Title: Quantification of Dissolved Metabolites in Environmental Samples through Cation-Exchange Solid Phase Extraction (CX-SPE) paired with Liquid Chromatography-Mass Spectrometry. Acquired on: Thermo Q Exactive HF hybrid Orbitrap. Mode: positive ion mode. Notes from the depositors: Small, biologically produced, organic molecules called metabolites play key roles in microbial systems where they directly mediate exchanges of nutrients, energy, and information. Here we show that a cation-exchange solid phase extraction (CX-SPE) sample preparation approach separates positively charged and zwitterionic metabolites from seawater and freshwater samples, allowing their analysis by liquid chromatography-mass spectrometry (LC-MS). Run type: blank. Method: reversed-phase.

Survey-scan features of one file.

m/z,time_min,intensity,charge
293.057,8.71,1.1e5,-
464.034,8.71,9.9e4,-
222.487,8.71,8.8e4,-
200.579,8.71,2.5e5,2
196.041,8.71,2.4e5,2
334.075,8.71,1.9e5,-
281.117,8.71,1.8e5,1
238.123,8.71,1.8e5,-
229.081,8.71,1.6e5,1
194.554,8.71,1.5e5,-
547.143,8.71,1.4e5,-
274.083,8.71,1.4e5,-
343.296,8.71,1.4e5,-
354.207,8.71,1.1e5,-
216.554,8.71,1.1e5,-
386.024,8.71,1.0e5,-
250.544,8.71,8.4e4,-
234.149,8.71,8.4e4,-
299.066,8.71,8.3e4,-
343.076,8.71,7.8e4,-
294.589,8.72,4.9e5,2
180.066,8.72,2.5e5,-
157.029,8.72,1.5e5,-
210.564,8.72,1.4e5,-
339.054,8.72,1.0e5,-
401.123,8.72,9.7e4,-
391.074,8.72,8.1e4,-
233.117,8.72,2.3e5,-
283.133,8.72,1.7e5,-
217.089,8.72,1.5e5,-
328.191,8.72,8.6e4,-
402.063,8.72,8.3e4,-
265.123,8.73,1.7e5,-
222.485,8.73,8.2e4,-
261.149,8.74,1.0e5,-
297.243,8.75,3.2e5,1
227.136,8.75,2.7e5,2
293.581,8.75,7.7e4,-
143.011,8.75,2.7e5,-
355.246,8.75,9.0e4,-
239.070,8.76,2.3e5,1
292.191,8.76,1.6e5,-
124.041,8.76,1.1e5,-
315.253,8.76,1.0e5,-
279.232,8.76,2.5e5,1
105.034,8.76,1.7e5,-
269.118,8.76,1.7e5,-
298.144,8.76,1.1e5,-
149.060,8.76,1.1e5,-
113.036,8.76,8.5e4,-
187.047,8.77,3.5e5,2
167.070,8.77,3.1e5,1
292.573,8.77,2.6e5,2
332.060,8.77,1.9e5,-
275.068,8.77,1.6e5,-
196.052,8.77,1.5e5,-
216.097,8.77,1.4e5,-
199.571,8.77,8.1e4,-
295.133,8.78,1.4e5,-
293.588,8.78,1.3e5,2
335.128,8.78,1.1e5,-
188.564,8.78,4.4e5,-
165.068,8.78,1.1e5,-
291.136,8.79,5.2e5,1
215.594,8.79,3.0e5,-
368.259,8.79,1.2e5,1
195.081,8.80,1.2e5,-
342.191,8.80,9.2e4,-
95.050,8.80,4.8e5,1
235.112,8.81,1.6e5,1
353.215,8.81,1.0e5,-
261.185,8.82,8.0e4,-
156.984,8.82,3.4e5,-
124.041,8.82,1.2e5,-
247.170,8.83,7.9e4,-
94.546,8.84,1.3e5,-
320.095,8.84,1.2e5,-
279.102,8.84,1.0e5,-
399.210,8.85,1.5e5,1
303.069,8.85,1.3e5,-
325.051,8.85,1.1e5,-
348.127,8.85,1.6e5,-
194.554,8.86,1.2e5,-
230.248,8.86,1.2e5,-
331.191,8.86,1.2e5,-
245.117,8.87,1.3e5,-
249.131,8.87,1.1e5,-
271.097,8.87,1.5e5,1
106.029,8.87,9.0e4,-
242.054,8.88,7.6e4,-
188.563,8.88,4.2e5,-
283.097,8.91,8.1e4,-
339.153,8.92,1.8e5,-
269.117,8.92,4.7e5,1
251.107,8.92,2.5e5,1
261.058,8.92,1.6e5,-
308.259,8.94,1.1e5,-
474.210,8.95,2.6e5,1
314.185,8.96,2.1e5,1
362.124,8.96,9.6e4,-
